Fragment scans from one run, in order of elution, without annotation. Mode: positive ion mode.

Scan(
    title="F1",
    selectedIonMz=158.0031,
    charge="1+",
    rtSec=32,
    m_z=[158.0029, 148.0185, 125.0025, 106.9919, 97.0076, 78.9972],
    height=[3, 2, 100, 63, 45, 15]
)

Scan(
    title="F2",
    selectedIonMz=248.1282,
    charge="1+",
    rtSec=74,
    m_z=[248.1277, 231.1129, 230.1184, 230.0797, 220.0971, 204.1007, 202.1220, 202.0853, 198.0759, 188.1067, 184.0763],
    height=[100, 1, 2, 1, 1, 1, 1, 1, 1, 1, 1]
)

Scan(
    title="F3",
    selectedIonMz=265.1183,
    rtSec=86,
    m_z=[265.1201, 248.0921, 247.1441, 247.1080, 247.0710, 237.1234, 229.0978, 221.1286, 221.0914, 220.0976, 219.1149, 219.0780, 206.0842, 205.0986, 204.1017, 203.1180, 201.1038, 177.1029, 177.0895, 174.0914, 173.0969, 149.0965, 148.0761, 123.0794, 122.0715, 110.0603, 107.0856, 81.0449],
    height=[100, 3, 1, 16, 1, 1, 1, 3, 1, 2, 3, 1, 1, 1, 1, 2, 1, 1, 1, 1, 1, 1, 1, 1, 2, 1, 1, 2]
)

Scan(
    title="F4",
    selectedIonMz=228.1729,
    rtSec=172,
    m_z=[210.1682, 101.1154, 100.1121, 84.0889, 83.0857],
    height=[59, 91, 100, 4, 4]
)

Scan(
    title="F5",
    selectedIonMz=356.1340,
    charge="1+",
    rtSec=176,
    m_z=[356.1370, 339.1477, 339.1076, 338.1640, 338.1240, 338.0859, 324.1056, 321.1347, 321.0979, 320.1509, 320.1143, 303.1226, 303.0917, 296.1142, 293.1031, 292.1190, 285.1125, 278.1031, 275.1281, 275.0919, 274.1092, 264.0884, 231.1006, 201.0910, 189.0911, 182.0813, 130.1590, 102.0914],
    height=[69, 14, 67, 22, 60, 16, 19, 39, 62, 14, 27, 30, 30, 14, 31, 23, 15, 24, 20, 30, 16, 16, 18, 17, 17, 48, 100, 35]
)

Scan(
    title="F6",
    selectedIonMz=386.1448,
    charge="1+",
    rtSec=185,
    m_z=[369.1566, 369.1194, 368.1353, 351.1448, 351.1081, 350.1252, 333.1340, 333.0970, 323.1121, 315.1226, 305.1381, 305.1019, 291.0862, 287.1278, 287.0917, 277.1077, 263.0923, 261.1122, 259.0962, 245.1178, 245.0798, 243.1008, 231.1004, 217.0861, 215.1066, 201.0909, 189.0907, 133.1011],
    height=[21, 65, 26, 55, 100, 15, 52, 63, 42, 25, 34, 58, 16, 32, 28, 21, 18, 15, 34, 14, 17, 22, 21, 16, 20, 14, 21, 15]
)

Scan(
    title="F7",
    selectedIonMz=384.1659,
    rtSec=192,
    m_z=[367.1441, 367.1042, 366.1585, 366.1159, 352.1029, 349.1296, 349.0920, 348.1464, 348.1085, 338.1213, 334.0926, 331.1180, 331.0812, 321.1318, 321.0983, 320.1149, 313.1073, 306.0978, 303.1230, 303.0864, 289.1072, 285.1116, 275.0936, 271.0973, 257.1161, 243.1022, 241.1225, 215.1071],
    height=[87, 40, 34, 60, 30, 100, 54, 22, 40, 24, 21, 69, 21, 31, 30, 40, 23, 26, 49, 27, 19, 37, 19, 19, 21, 24, 18, 24]
)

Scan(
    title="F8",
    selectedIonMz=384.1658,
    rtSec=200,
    m_z=[384.1602, 367.1423, 367.1037, 366.1621, 366.1155, 352.1046, 349.1300, 349.0928, 348.1088, 338.1238, 331.1544, 331.1178, 331.0805, 321.1352, 321.0981, 320.1140, 306.0978, 303.1230, 303.0870, 288.0888, 285.1123, 278.1008, 271.0968, 266.1384, 260.0934, 257.1170, 243.1023, 215.1071],
    height=[75, 87, 44, 27, 74, 21, 100, 48, 27, 30, 26, 63, 25, 34, 25, 36, 39, 62, 24, 21, 35, 23, 20, 29, 20, 33, 27, 23]
)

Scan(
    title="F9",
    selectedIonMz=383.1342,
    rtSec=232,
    m_z=[383.1395, 366.1625, 366.1215, 365.1261, 351.1162, 348.1491, 348.1093, 347.1117, 337.1320, 333.1035, 319.1197, 305.1065, 301.1435, 301.1075, 287.0925, 273.1133, 259.0967, 245.1167, 231.1016, 227.1069, 217.0860, 215.1075, 213.0909, 203.1067, 203.0700, 201.0908, 199.1122, 173.0963],
    height=[100, 59, 39, 86, 69, 47, 38, 64, 42, 47, 59, 57, 40, 50, 49, 56, 75, 39, 59, 49, 45, 39, 42, 39, 39, 44, 42, 43]
)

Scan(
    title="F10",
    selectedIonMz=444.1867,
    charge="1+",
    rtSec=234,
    m_z=[427.1619, 409.1582, 409.1115, 391.1398, 391.1002, 381.1141, 373.1280, 367.1415, 363.1449, 363.1071, 349.1290, 349.0912, 345.1338, 345.0967, 335.1123, 331.1178, 317.1391, 317.1020, 313.1064, 303.1227, 303.0861, 289.1071, 285.1120, 271.0963, 243.1019, 231.1016, 227.1066, 215.1082],
    height=[37, 100, 72, 85, 55, 56, 47, 33, 74, 73, 49, 43, 56, 41, 42, 47, 37, 41, 37, 34, 33, 40, 55, 42, 43, 35, 33, 33]
)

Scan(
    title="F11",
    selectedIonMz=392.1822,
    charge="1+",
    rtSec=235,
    m_z=[392.1799, 374.1617, 360.1532, 357.1146, 339.1077, 334.2011, 329.1216, 325.0909, 312.2168, 311.1122, 297.0965, 294.2060, 293.1020, 280.1911, 279.0862, 265.1068, 251.0903, 233.0793, 191.1069, 175.1113, 112.0757],
    height=[22, 3, 3, 4, 9, 15, 2, 2, 4, 6, 2, 100, 4, 3, 3, 4, 3, 2, 2, 2, 3]
)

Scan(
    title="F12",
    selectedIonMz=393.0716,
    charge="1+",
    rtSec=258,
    m_z=[393.0702, 376.1391, 375.1461, 375.0614, 361.1393, 357.1354, 347.1526, 343.1250, 333.1385, 329.1401, 315.1255, 315.0861, 311.1276, 297.1134, 287.1307, 283.1330, 273.1136, 269.1177, 255.1372, 255.1016, 241.1221, 241.0853, 227.1058, 223.1129, 213.0910, 185.0965, 183.1167, 157.1013],
    height=[5, 5, 15, 100, 12, 8, 8, 6, 6, 8, 7, 5, 4, 5, 5, 6, 5, 8, 4, 6, 7, 5, 7, 4, 6, 5, 4, 5]
)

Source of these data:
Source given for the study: environmental samples
MS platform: Q Exactive
Material: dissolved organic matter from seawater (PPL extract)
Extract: solid phase extraction (PPL), methanol
Method: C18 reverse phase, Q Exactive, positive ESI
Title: Lab ETNP 2017 and 2018
MassIVE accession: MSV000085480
